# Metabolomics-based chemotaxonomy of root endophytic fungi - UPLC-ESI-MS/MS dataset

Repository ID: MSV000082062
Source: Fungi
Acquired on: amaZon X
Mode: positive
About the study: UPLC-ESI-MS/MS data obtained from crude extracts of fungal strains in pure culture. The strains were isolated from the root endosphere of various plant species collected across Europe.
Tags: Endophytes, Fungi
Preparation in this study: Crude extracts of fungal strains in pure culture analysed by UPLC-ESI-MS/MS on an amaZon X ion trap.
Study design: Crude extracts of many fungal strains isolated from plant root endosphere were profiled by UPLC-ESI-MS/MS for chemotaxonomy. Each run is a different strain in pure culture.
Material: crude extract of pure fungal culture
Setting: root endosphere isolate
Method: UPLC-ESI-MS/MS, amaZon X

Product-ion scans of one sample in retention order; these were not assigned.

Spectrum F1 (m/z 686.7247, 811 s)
670.340  12
669.376  52
668.347  100
667.342  6
651.339  3
650.366  4
632.298  2
550.305  3
543.413  3
532.332  6
514.309  2
505.212  2
427.168  3
426.378  20
425.316  3
424.337  2
410.297  2
409.376  27
408.294  100
392.301  4
391.329  6
278.100  20

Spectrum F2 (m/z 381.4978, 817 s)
366.022  24
365.196  55
364.304  13
363.251  100
362.429  44
360.365  15
352.254  60
350.115  18
348.053  14
346.334  24
345.168  34
344.396  15
341.178  20
340.240  12
337.051  10
335.967  11
335.265  44
327.834  20
326.178  15
286.209  11
283.178  24
264.147  23
263.084  9
236.177  13
206.147  47
203.053  14
158.991  19
149.178  18

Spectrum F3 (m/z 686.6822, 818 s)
684.635  17
670.414  79
669.415  60
668.337  100
667.342  13
666.266  14
652.350  58
651.379  17
650.363  15
641.291  11
640.281  20
613.237  11
552.308  10
507.756  13
506.761  12
506.275  11
505.819  14
505.344  11
447.269  15
431.283  14
426.342  17
424.227  21
410.349  13
409.370  19
408.287  56
406.208  11
405.186  13
349.177  13

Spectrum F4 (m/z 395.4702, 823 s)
378.270  24
377.267  93
335.283  12
325.237  17
312.211  20
311.203  100
307.233  20
299.266  6
297.211  7
294.198  9
293.222  37
283.211  9
271.183  13
270.181  10
269.179  46
268.164  34
267.182  8
253.186  10
252.178  6
251.188  27
241.170  8
237.192  8
227.186  5
223.169  6
211.195  7
199.162  6
185.132  5
173.131  5

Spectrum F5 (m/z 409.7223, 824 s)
393.285  14
391.246  7
383.284  3
381.273  3
353.284  3
341.189  6
325.200  8
287.158  8
286.084  5
285.138  37
284.139  100
283.165  14
271.146  3
269.143  12
267.121  5
257.132  3
253.195  3
251.163  4
249.162  3
241.087  2
239.097  2
231.124  3
230.170  2
227.230  3
215.057  5
191.131  2
190.065  4
173.060  2

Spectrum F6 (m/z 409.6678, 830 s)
393.294  4
391.275  10
340.215  8
339.161  33
325.139  7
321.173  6
311.169  6
307.200  4
297.152  5
286.174  15
285.154  100
284.147  15
283.171  30
282.163  3
281.140  4
269.142  10
267.154  9
257.177  9
243.130  5
241.112  4
229.121  8
217.126  10
215.137  5
203.150  6
190.119  6
189.107  14
147.171  4
133.147  11

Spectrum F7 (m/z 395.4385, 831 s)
379.252  5
378.286  26
377.303  100
376.286  8
335.265  9
325.227  16
312.204  25
311.859  5
311.201  66
308.251  7
307.178  22
297.159  10
293.175  46
283.250  13
281.140  7
271.178  9
270.208  8
269.147  33
265.244  8
255.108  5
253.136  7
251.181  22
241.107  11
213.047  6
211.180  6
201.159  14
187.149  6
133.112  5

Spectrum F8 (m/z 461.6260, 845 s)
450.772  8
445.115  19
444.291  12
443.351  31
442.259  62
427.231  10
423.342  10
420.056  15
415.236  30
405.287  10
391.302  9
386.391  8
381.338  10
354.228  8
337.224  15
336.135  10
331.234  11
324.321  20
321.138  8
318.185  8
311.310  80
305.070  40
283.136  10
282.271  100
280.304  8
255.192  13
210.898  9
161.134  9

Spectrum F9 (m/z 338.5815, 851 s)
322.287  19
321.275  97
304.306  23
303.292  100
282.259  4
268.234  8
254.214  5
247.234  5
240.199  4
233.232  4
226.219  4
219.207  5
205.199  5
191.198  4
184.158  3
177.145  7
167.109  5
163.205  3
156.122  3
151.119  4
139.161  3
137.155  3
135.122  6
128.107  3
125.128  6
121.124  5
111.126  4
109.146  5

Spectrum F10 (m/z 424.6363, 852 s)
408.471  3
407.341  46
406.347  100
405.291  2
397.473  2
396.359  6
388.369  4
379.303  2
364.397  2
362.228  2
360.323  5
352.423  3
351.412  4
351.161  2
350.342  19
338.373  3
313.217  2
296.313  9
295.265  2
281.211  3
231.256  5
175.083  4
154.159  5

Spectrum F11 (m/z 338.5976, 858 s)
322.269  19
321.295  100
304.257  17
303.301  83
282.241  6
268.322  5
254.264  7
247.233  4
240.230  5
233.285  6
226.142  4
219.184  6
212.169  6
205.194  8
198.151  4
191.184  8
177.177  6
167.169  3
165.191  3
163.201  8
156.145  4
149.173  8
137.162  8
135.133  11
125.123  5
121.152  4
111.146  6
107.128  4

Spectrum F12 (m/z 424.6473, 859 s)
408.328  4
407.309  34
406.350  100
405.264  8
397.447  2
396.389  7
388.369  4
387.282  3
382.310  3
378.371  3
360.383  5
355.258  2
351.315  6
350.312  14
338.359  4
337.181  3
299.258  2
296.309  6
285.175  2
265.130  4
217.131  3
185.046  2
175.105  3
